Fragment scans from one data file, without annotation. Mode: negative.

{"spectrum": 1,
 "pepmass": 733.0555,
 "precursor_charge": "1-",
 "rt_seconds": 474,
 "masses": [59.013, 61.988, 78.958, 96.959, 140.011, 152.994, 168.042, 196.038, 223.029, 226.996, 228.974, 255.233, 281.247, 283.262, 301.022, 301.219, 448.281, 659.512],
 "heights": [4, 2, 100, 3, 3, 6, 6, 3, 6, 10, 3, 7, 5, 2, 4, 5, 2, 2]}

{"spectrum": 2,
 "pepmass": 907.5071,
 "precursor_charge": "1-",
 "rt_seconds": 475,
 "masses": [78.958, 96.959, 99.925, 152.995, 155.950, 255.232, 256.238, 301.011, 325.182, 412.194, 639.385],
 "heights": [6, 4, 5, 2, 2, 100, 9, 3, 3, 4, 5]}

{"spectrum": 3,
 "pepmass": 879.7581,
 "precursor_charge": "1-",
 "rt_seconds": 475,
 "masses": [74.024, 78.958, 83.049, 96.959, 96.969, 116.927, 152.994, 255.232, 279.232, 281.246, 283.267, 301.027, 311.167, 325.182, 339.198, 341.199, 341.293, 342.243],
 "heights": [26, 100, 13, 14, 13, 52, 84, 47, 29, 18, 19, 33, 14, 39, 35, 12, 13, 15]}

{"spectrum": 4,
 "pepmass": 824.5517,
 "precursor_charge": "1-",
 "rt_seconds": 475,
 "masses": [59.013, 61.987, 78.958, 79.956, 96.959, 96.968, 140.011, 152.995, 223.029, 226.997, 255.233, 281.246, 282.252, 283.262, 301.016, 325.182, 331.266, 332.265],
 "heights": [5, 46, 100, 5, 6, 12, 5, 7, 9, 11, 17, 20, 9, 6, 11, 6, 8, 5]}

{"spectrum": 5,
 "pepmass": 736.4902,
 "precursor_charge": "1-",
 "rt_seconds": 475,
 "masses": [59.013, 61.988, 78.958, 96.968, 99.925, 116.927, 140.011, 152.995, 157.966, 168.043, 196.038, 227.203, 253.217, 255.232, 256.238, 257.224, 301.218, 303.231],
 "heights": [9, 8, 100, 7, 26, 8, 9, 7, 8, 17, 6, 9, 13, 62, 6, 7, 16, 10]}

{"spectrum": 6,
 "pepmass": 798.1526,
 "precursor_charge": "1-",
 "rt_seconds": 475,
 "masses": [59.013, 78.958, 79.956, 80.964, 96.959, 152.995, 165.039, 255.232, 279.232, 281.246, 282.251, 283.263, 301.011, 303.232, 304.238, 305.249, 306.253, 307.262],
 "heights": [13, 77, 14, 9, 20, 71, 10, 24, 17, 100, 26, 21, 14, 12, 11, 58, 11, 17]}

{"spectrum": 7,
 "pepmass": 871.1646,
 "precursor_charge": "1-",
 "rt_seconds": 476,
 "masses": [61.987, 78.958, 96.968, 116.927, 149.007, 152.995, 165.041, 223.026, 255.232, 281.246, 283.262, 300.999, 301.033, 325.182, 331.259, 339.198, 358.859, 596.711],
 "heights": [27, 100, 11, 21, 16, 36, 13, 21, 48, 18, 18, 17, 21, 19, 13, 13, 12, 13]}

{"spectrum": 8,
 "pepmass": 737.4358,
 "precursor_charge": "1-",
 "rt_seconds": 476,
 "masses": [59.013, 78.958, 79.956, 80.964, 96.968, 99.925, 115.920, 116.927, 140.011, 152.995, 157.966, 168.043, 253.217, 255.232, 256.237, 301.218, 303.232, 358.179],
 "heights": [11, 100, 15, 10, 9, 92, 12, 28, 16, 9, 35, 17, 14, 86, 10, 18, 21, 13]}

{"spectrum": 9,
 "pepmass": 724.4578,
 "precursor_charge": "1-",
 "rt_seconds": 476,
 "masses": [71.013, 78.958, 99.925, 100.933, 115.920, 116.927, 152.995, 155.950, 157.966, 255.232, 256.238, 355.156, 358.181, 371.146, 384.194, 412.194, 651.425, 724.456],
 "heights": [3, 9, 47, 4, 10, 20, 4, 3, 30, 100, 10, 6, 10, 4, 4, 4, 6, 3]}

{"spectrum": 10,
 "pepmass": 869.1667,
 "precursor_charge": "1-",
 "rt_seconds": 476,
 "masses": [61.987, 78.958, 91.021, 96.959, 152.994, 165.039, 223.029, 225.006, 255.232, 281.246, 282.991, 299.025, 301.027, 303.232, 329.249, 330.252, 331.266, 357.012],
 "heights": [18, 100, 11, 11, 35, 11, 24, 25, 60, 14, 11, 11, 29, 11, 25, 16, 24, 15]}

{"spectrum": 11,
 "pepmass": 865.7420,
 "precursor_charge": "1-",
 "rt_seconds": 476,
 "masses": [61.987, 78.958, 83.049, 96.959, 116.927, 152.995, 229.194, 255.232, 281.251, 283.240, 284.247, 300.999, 303.232, 325.183, 326.185, 327.187, 327.232, 328.231],
 "heights": [10, 87, 8, 8, 9, 100, 18, 20, 10, 71, 13, 9, 7, 22, 12, 7, 96, 16]}

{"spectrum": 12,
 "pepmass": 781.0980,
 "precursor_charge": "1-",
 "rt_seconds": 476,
 "masses": [59.013, 78.958, 79.956, 80.964, 96.959, 140.011, 152.995, 223.026, 255.232, 256.233, 281.246, 283.262, 284.268, 301.022, 325.182, 391.234, 392.233, 393.235],
 "heights": [13, 100, 19, 14, 36, 15, 35, 16, 72, 25, 14, 33, 19, 30, 17, 24, 31, 13]}

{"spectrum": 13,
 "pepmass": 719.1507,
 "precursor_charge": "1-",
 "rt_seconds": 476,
 "masses": [59.013, 78.958, 79.956, 80.964, 96.959, 140.011, 152.995, 196.038, 253.216, 255.231, 256.238, 281.244, 282.252, 283.267, 301.022, 301.218, 303.232, 325.189],
 "heights": [22, 100, 11, 9, 19, 12, 29, 10, 21, 49, 7, 24, 7, 8, 14, 14, 8, 10]}

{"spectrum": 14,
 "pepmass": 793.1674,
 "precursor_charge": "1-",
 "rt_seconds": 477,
 "masses": [59.013, 78.958, 96.959, 116.927, 152.995, 237.220, 253.217, 254.220, 255.232, 256.237, 279.232, 280.267, 303.231],
 "heights": [2, 16, 3, 3, 5, 4, 6, 3, 100, 12, 8, 5, 4]}

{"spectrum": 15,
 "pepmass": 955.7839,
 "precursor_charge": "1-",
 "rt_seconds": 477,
 "masses": [78.958, 96.968, 168.043, 255.232, 256.233, 258.213, 301.005, 303.232, 304.232, 325.182, 339.198, 353.219, 594.153, 685.531, 686.533],
 "heights": [100, 2, 52, 39, 3, 2, 4, 8, 3, 4, 3, 2, 2, 28, 5]}

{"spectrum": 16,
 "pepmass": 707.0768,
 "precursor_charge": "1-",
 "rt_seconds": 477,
 "masses": [59.013, 78.958, 79.956, 80.964, 91.021, 96.959, 97.931, 99.925, 152.995, 223.028, 225.006, 255.232, 281.246, 282.996, 283.262, 301.005, 301.218, 325.182],
 "heights": [45, 80, 19, 17, 32, 34, 19, 99, 50, 65, 25, 100, 26, 44, 58, 39, 24, 30]}

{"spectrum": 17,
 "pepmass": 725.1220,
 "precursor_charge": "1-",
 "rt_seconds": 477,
 "masses": [61.987, 71.013, 78.958, 79.956, 91.021, 96.959, 99.925, 109.065, 116.927, 152.994, 157.966, 168.043, 255.232, 256.239, 283.262, 301.027, 325.181, 339.198],
 "heights": [12, 13, 77, 23, 12, 22, 40, 15, 14, 31, 15, 15, 100, 35, 17, 23, 31, 10]}

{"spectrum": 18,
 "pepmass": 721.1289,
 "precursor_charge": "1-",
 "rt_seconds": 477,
 "masses": [59.013, 78.958, 91.021, 96.959, 99.925, 100.933, 115.920, 116.927, 140.011, 140.963, 149.008, 152.995, 165.041, 223.029, 255.232, 301.217, 303.232, 398.213],
 "heights": [10, 45, 25, 11, 100, 10, 25, 14, 10, 9, 12, 10, 20, 26, 20, 17, 22, 11]}

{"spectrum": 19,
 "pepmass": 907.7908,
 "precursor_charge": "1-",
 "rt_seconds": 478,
 "masses": [71.034, 78.958, 79.956, 96.959, 96.968, 128.105, 152.995, 241.012, 251.073, 255.232, 281.246, 283.262, 301.005, 325.182, 339.198, 481.188, 504.884],
 "heights": [8, 37, 33, 17, 11, 9, 22, 13, 21, 100, 15, 17, 24, 31, 19, 10, 9]}

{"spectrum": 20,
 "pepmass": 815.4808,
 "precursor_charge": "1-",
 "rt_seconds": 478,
 "masses": [59.013, 61.987, 78.958, 79.956, 80.964, 96.959, 140.011, 152.995, 253.217, 255.232, 277.215, 279.232, 281.246, 283.262, 301.005, 301.039, 301.218, 303.232],
 "heights": [43, 30, 100, 23, 26, 46, 13, 73, 18, 42, 61, 41, 28, 24, 22, 20, 21, 65]}

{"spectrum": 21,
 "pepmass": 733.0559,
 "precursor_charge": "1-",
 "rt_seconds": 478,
 "masses": [59.013, 61.987, 78.958, 91.021, 96.959, 140.011, 152.995, 168.043, 223.026, 226.997, 228.974, 255.233, 281.246, 301.022, 301.218, 659.512],
 "heights": [3, 5, 100, 3, 3, 3, 3, 7, 6, 11, 2, 5, 6, 4, 3, 2]}

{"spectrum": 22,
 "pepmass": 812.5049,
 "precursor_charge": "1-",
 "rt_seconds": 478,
 "masses": [59.013, 61.987, 78.958, 96.959, 96.968, 140.011, 152.995, 196.038, 239.238, 255.232, 281.248, 283.262, 301.005, 303.232, 311.167, 325.182, 339.198, 462.296],
 "heights": [14, 18, 100, 18, 14, 15, 16, 10, 8, 14, 26, 11, 10, 17, 7, 14, 8, 8]}

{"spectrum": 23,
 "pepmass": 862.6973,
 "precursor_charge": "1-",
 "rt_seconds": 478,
 "masses": [61.987, 78.958, 96.959, 152.994, 183.011, 241.012, 255.232, 279.232, 281.246, 283.263, 284.268, 301.005, 311.167, 325.182, 325.277, 326.185, 339.198],
 "heights": [3, 12, 3, 7, 9, 3, 5, 2, 6, 7, 3, 3, 2, 100, 4, 10, 11]}

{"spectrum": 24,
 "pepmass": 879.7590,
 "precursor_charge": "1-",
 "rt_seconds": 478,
 "masses": [61.987, 78.958, 96.959, 116.927, 152.995, 241.012, 255.237, 279.232, 281.246, 283.262, 300.988, 301.022, 311.167, 325.182, 339.198, 340.206, 341.307, 342.243],
 "heights": [26, 100, 27, 19, 54, 14, 15, 33, 25, 17, 14, 41, 13, 32, 35, 28, 46, 15]}

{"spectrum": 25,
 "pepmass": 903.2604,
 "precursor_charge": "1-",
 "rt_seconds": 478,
 "masses": [78.958, 79.956, 80.964, 91.021, 106.980, 149.009, 152.995, 165.039, 219.078, 223.026, 237.092, 255.232, 281.246, 283.262, 301.033, 311.108, 339.198, 903.252],
 "heights": [18, 100, 7, 17, 10, 14, 7, 14, 7, 25, 8, 6, 6, 7, 8, 6, 10, 7]}

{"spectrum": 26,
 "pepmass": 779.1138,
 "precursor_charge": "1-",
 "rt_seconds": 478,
 "masses": [61.987, 78.958, 79.956, 80.964, 96.959, 99.925, 152.995, 223.026, 255.232, 256.238, 281.246, 283.263, 284.268, 301.011, 325.182, 326.185, 339.198, 391.234],
 "heights": [18, 96, 15, 13, 32, 33, 32, 15, 100, 16, 37, 84, 11, 26, 23, 11, 15, 13]}

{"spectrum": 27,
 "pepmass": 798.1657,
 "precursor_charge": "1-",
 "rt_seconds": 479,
 "masses": [59.013, 61.988, 78.958, 96.959, 140.011, 152.994, 255.232, 279.232, 281.246, 281.282, 282.252, 283.262, 301.027, 303.232, 305.249, 306.253, 307.262, 325.182],
 "heights": [9, 8, 53, 15, 9, 52, 12, 11, 100, 8, 19, 17, 11, 12, 34, 9, 10, 10]}

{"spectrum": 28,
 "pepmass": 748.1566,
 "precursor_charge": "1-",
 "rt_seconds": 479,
 "masses": [61.987, 78.958, 91.021, 96.959, 99.925, 149.009, 152.995, 165.041, 168.043, 223.029, 224.030, 226.996, 255.233, 256.238, 279.232, 280.236, 281.246, 282.251],
 "heights": [100, 64, 4, 4, 3, 4, 12, 4, 6, 8, 2, 9, 23, 4, 3, 3, 46, 10]}

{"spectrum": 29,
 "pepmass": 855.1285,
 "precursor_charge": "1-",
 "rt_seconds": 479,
 "masses": [61.987, 78.958, 96.959, 96.968, 152.995, 165.983, 193.027, 223.029, 253.217, 255.232, 279.232, 281.246, 283.262, 299.252, 301.027, 303.232, 325.182, 838.865],
 "heights": [14, 100, 23, 29, 45, 13, 13, 22, 17, 31, 12, 41, 23, 13, 25, 24, 56, 15]}

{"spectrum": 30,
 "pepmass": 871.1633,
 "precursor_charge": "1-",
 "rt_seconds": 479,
 "masses": [61.987, 78.958, 80.963, 91.021, 96.959, 116.927, 149.009, 152.995, 165.039, 223.026, 224.030, 225.006, 281.246, 283.262, 301.005, 325.182, 331.259, 339.198],
 "heights": [28, 100, 16, 50, 18, 24, 42, 37, 51, 98, 17, 18, 44, 14, 41, 41, 18, 16]}

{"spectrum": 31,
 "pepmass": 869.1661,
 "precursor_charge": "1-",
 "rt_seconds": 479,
 "masses": [61.987, 78.958, 91.021, 96.959, 116.927, 149.009, 152.995, 165.039, 223.029, 281.246, 282.252, 301.011, 325.182, 329.249, 330.252, 331.266, 339.198, 863.059],
 "heights": [21, 100, 24, 9, 11, 18, 26, 20, 49, 26, 11, 22, 21, 21, 14, 16, 19, 9]}

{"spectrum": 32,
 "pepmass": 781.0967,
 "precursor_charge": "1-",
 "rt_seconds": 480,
 "masses": [59.013, 61.987, 69.033, 78.958, 79.956, 91.021, 94.980, 96.959, 152.995, 223.029, 225.006, 255.232, 281.246, 282.996, 283.262, 303.232, 325.182, 339.198],
 "heights": [20, 17, 13, 100, 18, 18, 16, 34, 27, 48, 22, 30, 63, 21, 27, 11, 22, 14]}

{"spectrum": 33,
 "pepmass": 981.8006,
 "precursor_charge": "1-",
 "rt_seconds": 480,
 "masses": [78.958, 96.959, 152.995, 168.042, 169.046, 281.246, 281.282, 282.252, 300.999, 301.039, 325.182, 339.198, 685.531, 686.544],
 "heights": [100, 2, 3, 65, 2, 44, 3, 4, 3, 3, 2, 3, 38, 8]}

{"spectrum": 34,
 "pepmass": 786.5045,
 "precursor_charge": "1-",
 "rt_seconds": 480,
 "masses": [59.013, 78.958, 79.956, 80.964, 96.959, 140.011, 152.995, 196.038, 255.232, 279.231, 281.246, 282.252, 283.242, 295.231, 300.999, 301.039, 303.232, 325.182],
 "heights": [19, 100, 14, 32, 58, 32, 29, 17, 13, 78, 62, 13, 14, 16, 13, 17, 16, 14]}

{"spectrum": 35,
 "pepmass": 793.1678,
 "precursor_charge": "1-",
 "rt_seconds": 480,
 "masses": [59.013, 61.987, 78.958, 79.956, 96.959, 116.927, 152.995, 253.217, 254.219, 255.232, 256.238, 279.231, 280.236, 281.246, 282.251, 301.022, 303.233, 327.232],
 "heights": [10, 8, 100, 7, 16, 12, 28, 34, 17, 63, 10, 58, 12, 37, 21, 15, 19, 11]}

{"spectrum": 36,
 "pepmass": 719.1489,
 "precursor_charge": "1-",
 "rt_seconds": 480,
 "masses": [59.013, 78.958, 79.956, 96.959, 99.925, 115.920, 116.927, 140.011, 152.995, 196.038, 253.217, 255.232, 281.247, 282.252, 301.016, 301.218, 325.182, 434.262],
 "heights": [14, 100, 10, 19, 33, 13, 8, 10, 38, 10, 21, 18, 46, 11, 16, 12, 10, 10]}

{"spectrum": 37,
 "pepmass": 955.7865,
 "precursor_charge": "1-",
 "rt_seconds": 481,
 "masses": [78.958, 91.020, 103.073, 151.811, 155.018, 168.043, 223.029, 223.155, 255.232, 281.247, 282.252, 301.022, 325.182, 339.198, 596.304, 659.514, 660.513, 685.530],
 "heights": [100, 3, 3, 3, 3, 52, 4, 3, 7, 39, 3, 10, 5, 3, 3, 27, 6, 5]}

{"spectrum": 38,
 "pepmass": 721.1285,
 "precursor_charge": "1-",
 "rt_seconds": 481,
 "masses": [59.013, 78.958, 91.021, 96.959, 99.925, 115.920, 140.011, 149.009, 152.995, 165.039, 223.026, 255.232, 257.227, 281.247, 301.027, 301.219, 303.233, 436.280],
 "heights": [23, 100, 56, 15, 60, 13, 18, 29, 26, 46, 100, 17, 17, 33, 18, 40, 36, 13]}

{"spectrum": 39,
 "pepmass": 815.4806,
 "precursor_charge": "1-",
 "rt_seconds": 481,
 "masses": [59.013, 61.987, 78.958, 79.956, 80.964, 96.959, 152.994, 253.213, 255.232, 259.240, 277.218, 279.232, 281.246, 283.267, 301.011, 301.218, 303.232, 325.182],
 "heights": [39, 28, 100, 19, 23, 36, 77, 14, 34, 17, 66, 25, 69, 25, 40, 29, 60, 15]}

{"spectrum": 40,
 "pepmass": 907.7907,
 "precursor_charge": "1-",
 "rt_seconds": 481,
 "masses": [78.958, 79.956, 96.959, 152.995, 255.232, 281.246, 301.027, 325.182, 339.198, 417.940, 867.870],
 "heights": [100, 79, 34, 81, 38, 33, 67, 68, 29, 24, 22]}

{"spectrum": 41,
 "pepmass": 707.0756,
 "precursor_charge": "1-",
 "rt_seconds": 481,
 "masses": [59.013, 78.958, 79.956, 91.021, 96.959, 99.925, 152.994, 223.029, 225.009, 255.232, 281.246, 282.252, 282.996, 283.263, 301.022, 301.218, 325.182, 357.012],
 "heights": [46, 100, 21, 28, 28, 64, 50, 63, 28, 27, 51, 20, 41, 43, 25, 30, 23, 23]}

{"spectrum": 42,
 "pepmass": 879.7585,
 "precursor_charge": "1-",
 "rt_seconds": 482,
 "masses": [61.987, 78.958, 96.959, 152.995, 210.025, 223.029, 279.232, 281.246, 283.262, 301.005, 301.039, 325.182, 339.198, 342.250, 416.878, 633.986],
 "heights": [20, 100, 21, 50, 11, 19, 20, 26, 19, 23, 24, 37, 21, 14, 12, 14]}

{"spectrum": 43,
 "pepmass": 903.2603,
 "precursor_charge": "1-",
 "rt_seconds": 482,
 "masses": [78.958, 79.956, 80.964, 91.021, 96.959, 106.980, 149.009, 152.995, 165.041, 223.028, 241.012, 281.246, 283.262, 300.999, 325.182, 339.198, 365.338, 385.126],
 "heights": [36, 100, 10, 15, 9, 11, 12, 14, 13, 27, 8, 21, 13, 12, 16, 13, 13, 10]}

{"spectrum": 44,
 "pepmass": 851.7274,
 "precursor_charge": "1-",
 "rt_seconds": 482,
 "masses": [61.988, 71.013, 78.958, 79.956, 89.023, 96.959, 152.995, 196.044, 255.232, 281.246, 283.262, 301.027, 325.182],
 "heights": [28, 26, 100, 26, 31, 36, 30, 25, 85, 70, 69, 72, 65]}

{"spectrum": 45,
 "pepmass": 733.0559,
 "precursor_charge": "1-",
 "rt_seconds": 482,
 "masses": [59.013, 61.987, 78.958, 91.021, 96.959, 99.925, 140.011, 152.995, 168.043, 223.027, 226.997, 228.974, 255.232, 281.247, 282.252, 301.039, 301.218, 327.232],
 "heights": [5, 5, 100, 2, 3, 3, 2, 4, 5, 5, 10, 3, 3, 7, 2, 2, 2, 2]}

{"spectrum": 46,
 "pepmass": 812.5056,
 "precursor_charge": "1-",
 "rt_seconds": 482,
 "masses": [59.013, 61.987, 78.958, 96.959, 96.968, 140.011, 152.995, 196.038, 226.993, 278.887, 281.246, 300.999, 303.232, 305.249, 325.189, 354.914, 441.113, 613.030],
 "heights": [17, 23, 100, 11, 9, 20, 11, 12, 12, 9, 59, 19, 15, 10, 12, 9, 9, 9]}

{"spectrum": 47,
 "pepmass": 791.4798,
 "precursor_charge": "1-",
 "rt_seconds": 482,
 "masses": [59.013, 61.987, 78.958, 96.959, 99.925, 116.928, 140.011, 152.994, 253.218, 254.220, 255.232, 277.214, 279.232, 281.247, 282.253, 301.005, 301.218, 327.232],
 "heights": [7, 4, 34, 7, 4, 10, 4, 18, 60, 5, 10, 6, 28, 100, 18, 7, 5, 9]}

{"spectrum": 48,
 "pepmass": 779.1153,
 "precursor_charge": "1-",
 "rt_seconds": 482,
 "masses": [61.987, 78.958, 79.956, 80.964, 96.959, 99.925, 116.928, 152.995, 239.238, 255.232, 281.246, 283.263, 284.268, 300.999, 301.039, 325.182, 334.868, 383.298],
 "heights": [18, 91, 10, 14, 21, 24, 10, 25, 10, 100, 35, 89, 13, 19, 18, 10, 10, 10]}

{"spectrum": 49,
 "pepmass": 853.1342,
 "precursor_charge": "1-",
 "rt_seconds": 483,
 "masses": [61.988, 75.878, 78.958, 80.964, 96.959, 97.984, 152.995, 255.232, 281.246, 283.267, 300.999, 301.039, 325.182, 372.774, 394.991, 468.079, 563.877],
 "heights": [43, 18, 100, 21, 22, 18, 45, 30, 43, 31, 38, 44, 75, 20, 22, 21, 22]}

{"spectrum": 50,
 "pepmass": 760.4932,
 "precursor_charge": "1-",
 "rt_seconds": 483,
 "masses": [59.013, 61.987, 78.958, 79.956, 80.964, 96.959, 99.925, 152.995, 168.043, 253.218, 255.232, 281.247, 282.252, 301.016, 325.182, 627.524, 628.520, 685.530],
 "heights": [12, 5, 100, 5, 5, 5, 5, 11, 41, 28, 8, 21, 6, 11, 14, 6, 6, 6]}

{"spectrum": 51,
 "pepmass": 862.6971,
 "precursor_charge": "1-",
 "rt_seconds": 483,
 "masses": [61.987, 78.958, 79.956, 96.959, 152.995, 183.012, 241.012, 253.217, 255.232, 279.232, 280.236, 281.246, 283.262, 301.005, 325.138, 325.182, 326.186, 339.197],
 "heights": [4, 15, 4, 4, 9, 6, 6, 3, 3, 5, 3, 8, 7, 7, 4, 100, 10, 14]}

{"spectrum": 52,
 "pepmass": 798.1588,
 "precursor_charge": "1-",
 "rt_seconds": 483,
 "masses": [59.013, 61.987, 78.958, 96.959, 140.011, 152.995, 255.232, 279.232, 281.247, 282.252, 283.262, 300.999, 301.039, 303.232, 305.250, 306.247, 307.262, 464.308],
 "heights": [19, 14, 76, 25, 18, 62, 12, 19, 100, 27, 23, 18, 13, 20, 63, 12, 15, 13]}

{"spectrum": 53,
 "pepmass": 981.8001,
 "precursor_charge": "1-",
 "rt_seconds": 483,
 "masses": [78.958, 168.042, 236.134, 255.232, 281.246, 282.252, 283.262, 301.027, 325.182, 665.387, 685.533, 686.533, 838.760],
 "heights": [100, 51, 2, 3, 45, 4, 3, 8, 3, 2, 31, 8, 2]}

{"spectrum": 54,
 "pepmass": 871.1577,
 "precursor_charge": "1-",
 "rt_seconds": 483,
 "masses": [61.988, 78.957, 91.021, 116.927, 149.009, 152.995, 165.041, 223.028, 225.006, 241.012, 255.232, 274.964, 281.246, 283.267, 299.025, 301.011, 331.259, 339.198],
 "heights": [32, 100, 18, 17, 13, 28, 21, 72, 23, 14, 19, 14, 33, 18, 19, 42, 17, 19]}

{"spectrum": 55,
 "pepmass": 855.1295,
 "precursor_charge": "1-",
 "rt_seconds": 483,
 "masses": [61.987, 75.885, 78.958, 96.968, 140.011, 152.995, 241.012, 255.232, 281.246, 283.262, 288.245, 292.216, 301.016, 303.232, 325.182, 413.265, 467.417, 641.297],
 "heights": [18, 10, 100, 18, 14, 54, 16, 33, 28, 23, 10, 10, 38, 20, 17, 10, 10, 10]}

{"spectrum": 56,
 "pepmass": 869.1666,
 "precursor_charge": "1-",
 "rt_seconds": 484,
 "masses": [61.987, 71.013, 78.958, 91.021, 96.959, 96.968, 152.995, 253.781, 281.251, 283.267, 301.016, 318.050, 328.238, 329.249, 330.252, 331.266, 730.777, 791.372],
 "heights": [34, 10, 100, 10, 17, 17, 28, 10, 13, 13, 34, 9, 11, 26, 24, 23, 9, 10]}

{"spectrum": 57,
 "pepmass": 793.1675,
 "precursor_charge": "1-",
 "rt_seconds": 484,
 "masses": [59.013, 61.988, 78.958, 96.959, 116.927, 152.995, 241.012, 253.217, 254.220, 255.232, 256.238, 279.232, 280.236, 281.246, 282.252, 303.232, 327.232, 345.240],
 "heights": [12, 8, 70, 11, 9, 30, 10, 33, 14, 100, 9, 45, 8, 16, 10, 15, 9, 8]}

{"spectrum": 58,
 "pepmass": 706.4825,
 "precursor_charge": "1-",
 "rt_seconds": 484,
 "masses": [59.013, 78.958, 80.964, 91.021, 96.959, 99.925, 140.011, 152.995, 196.038, 223.029, 225.223, 255.232, 257.227, 281.246, 283.260, 301.027, 301.218, 422.266],
 "heights": [28, 100, 14, 15, 21, 15, 25, 29, 23, 29, 18, 24, 23, 19, 36, 21, 76, 27]}

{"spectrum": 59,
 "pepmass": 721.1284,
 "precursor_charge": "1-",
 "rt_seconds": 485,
 "masses": [59.013, 78.958, 140.011, 152.994, 196.039, 239.239, 257.227, 259.240, 281.246, 301.016, 301.219, 302.219, 303.232, 304.237, 363.323, 418.272, 434.262, 436.281],
 "heights": [27, 100, 34, 11, 26, 16, 29, 8, 8, 9, 70, 13, 63, 11, 15, 10, 8, 25]}

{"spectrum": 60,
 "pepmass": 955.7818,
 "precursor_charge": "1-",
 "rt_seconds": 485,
 "masses": [78.958, 87.873, 96.968, 168.043, 255.232, 274.792, 281.248, 283.262, 301.027, 659.512, 685.531, 686.533, 694.068, 900.780],
 "heights": [100, 2, 2, 52, 27, 3, 15, 3, 4, 8, 18, 3, 2, 3]}

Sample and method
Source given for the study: Rattus norvegicus
Instrument: Thermo Q Exactive HF-X Orbitrap
Preparation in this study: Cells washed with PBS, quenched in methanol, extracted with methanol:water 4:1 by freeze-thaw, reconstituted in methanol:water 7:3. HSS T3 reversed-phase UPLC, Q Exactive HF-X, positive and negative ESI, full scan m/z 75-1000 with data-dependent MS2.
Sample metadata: method: negative ion mode, reversed phase HSS T3; material: Rat H9C2 cell line; chromatography: Reversed phase; ACQUITY UPLC HSS T3 (100 x 2.1mm,1.8um)
Title: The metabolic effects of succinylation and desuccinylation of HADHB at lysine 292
